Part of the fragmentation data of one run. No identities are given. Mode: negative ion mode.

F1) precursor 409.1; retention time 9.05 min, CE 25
365.1/100  391.1/43

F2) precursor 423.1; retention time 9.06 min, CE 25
379.0/100  405.1/48

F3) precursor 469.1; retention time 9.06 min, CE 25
425.0/100  451.0/77

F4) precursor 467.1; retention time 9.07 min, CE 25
423.0/100  449.1/100

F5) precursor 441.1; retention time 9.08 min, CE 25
397.1/100  423.0/80

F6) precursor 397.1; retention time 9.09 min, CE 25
353.0/100  379.1/83

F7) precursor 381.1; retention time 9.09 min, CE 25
337.0/100

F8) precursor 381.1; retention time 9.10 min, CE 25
339.1/100  365.0/79

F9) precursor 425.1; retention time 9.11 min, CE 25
381.0/100  407.1/82

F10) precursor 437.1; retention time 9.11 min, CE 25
393.1/100  419.0/53

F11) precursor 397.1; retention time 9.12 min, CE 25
355.1/95  381.1/100

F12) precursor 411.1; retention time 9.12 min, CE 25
369.1/100  395.0/97

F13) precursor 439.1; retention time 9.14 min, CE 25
395.1/100  421.1/78

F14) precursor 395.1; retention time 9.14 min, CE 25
351.1/100  377.1/61

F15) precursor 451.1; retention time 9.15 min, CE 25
407.1/100  433.0/58

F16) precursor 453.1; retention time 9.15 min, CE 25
411.1/100  437.0/100

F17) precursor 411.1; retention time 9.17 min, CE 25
367.1/100  393.1/75

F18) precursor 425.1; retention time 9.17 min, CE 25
383.1/94  409.0/100

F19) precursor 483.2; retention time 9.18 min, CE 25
439.0/100  465.1/91

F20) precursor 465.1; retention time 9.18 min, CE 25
421.1/100

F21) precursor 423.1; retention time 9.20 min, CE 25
379.1/100  405.0/48

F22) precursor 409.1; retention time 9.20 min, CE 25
365.1/100  391.0/56

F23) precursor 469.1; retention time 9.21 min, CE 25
425.1/100  451.0/88

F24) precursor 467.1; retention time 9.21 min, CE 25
423.1/100  449.1/75

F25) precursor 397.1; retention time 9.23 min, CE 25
353.0/100  379.1/65

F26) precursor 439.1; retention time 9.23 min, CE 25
397.1/100  423.0/89

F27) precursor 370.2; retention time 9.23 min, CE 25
243.1/73  353.1/100

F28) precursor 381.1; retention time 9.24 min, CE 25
337.1/100  363.0/50

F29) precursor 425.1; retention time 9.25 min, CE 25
381.1/100  407.1/72

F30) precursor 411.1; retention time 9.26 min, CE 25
369.0/100  395.1/81

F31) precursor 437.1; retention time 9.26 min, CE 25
393.1/100  419.0/47

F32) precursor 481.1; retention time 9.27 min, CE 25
437.0/100  463.0/90

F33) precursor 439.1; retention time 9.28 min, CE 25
395.1/100  421.1/70

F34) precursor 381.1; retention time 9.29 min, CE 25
339.1/100  365.1/76

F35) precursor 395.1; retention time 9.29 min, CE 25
351.1/100  377.1/49

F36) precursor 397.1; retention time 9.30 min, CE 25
355.1/100  381.0/76

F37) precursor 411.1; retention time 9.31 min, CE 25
367.0/100  393.1/73

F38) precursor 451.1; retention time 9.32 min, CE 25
407.1/100  433.1/57

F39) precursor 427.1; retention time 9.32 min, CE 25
383.1/92  409.0/100

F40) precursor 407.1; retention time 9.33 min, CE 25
363.1/100

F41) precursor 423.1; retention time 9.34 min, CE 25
379.1/100  405.1/42

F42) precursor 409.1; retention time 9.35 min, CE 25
365.1/100  391.0/51

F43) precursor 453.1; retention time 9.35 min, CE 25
411.1/99  437.0/100

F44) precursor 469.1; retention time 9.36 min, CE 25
425.0/100  451.1/91

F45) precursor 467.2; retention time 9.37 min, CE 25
423.1/100  449.2/74

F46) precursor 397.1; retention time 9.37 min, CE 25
353.1/100  379.0/63

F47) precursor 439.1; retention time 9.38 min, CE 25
397.1/100  423.0/93

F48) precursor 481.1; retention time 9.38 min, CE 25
439.0/100  465.0/83

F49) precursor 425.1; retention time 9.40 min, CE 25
381.1/100  407.0/70

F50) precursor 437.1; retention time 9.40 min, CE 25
393.1/100  419.0/64

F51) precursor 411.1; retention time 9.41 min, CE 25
369.1/95  395.0/100

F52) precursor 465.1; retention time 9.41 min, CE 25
421.2/100

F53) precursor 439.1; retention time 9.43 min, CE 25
395.1/100  421.1/79

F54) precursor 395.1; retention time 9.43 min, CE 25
351.1/100  377.0/52

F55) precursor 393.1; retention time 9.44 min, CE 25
349.1/100

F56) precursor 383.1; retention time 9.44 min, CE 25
339.0/100  365.0/66

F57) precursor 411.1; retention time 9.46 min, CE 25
367.1/100  393.0/63

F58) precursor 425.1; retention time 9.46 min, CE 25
383.0/100  409.1/90

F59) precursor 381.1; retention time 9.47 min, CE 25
337.1/100  363.1/45

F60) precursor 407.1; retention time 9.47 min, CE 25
363.1/100

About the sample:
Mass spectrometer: LTQ FT Ultra
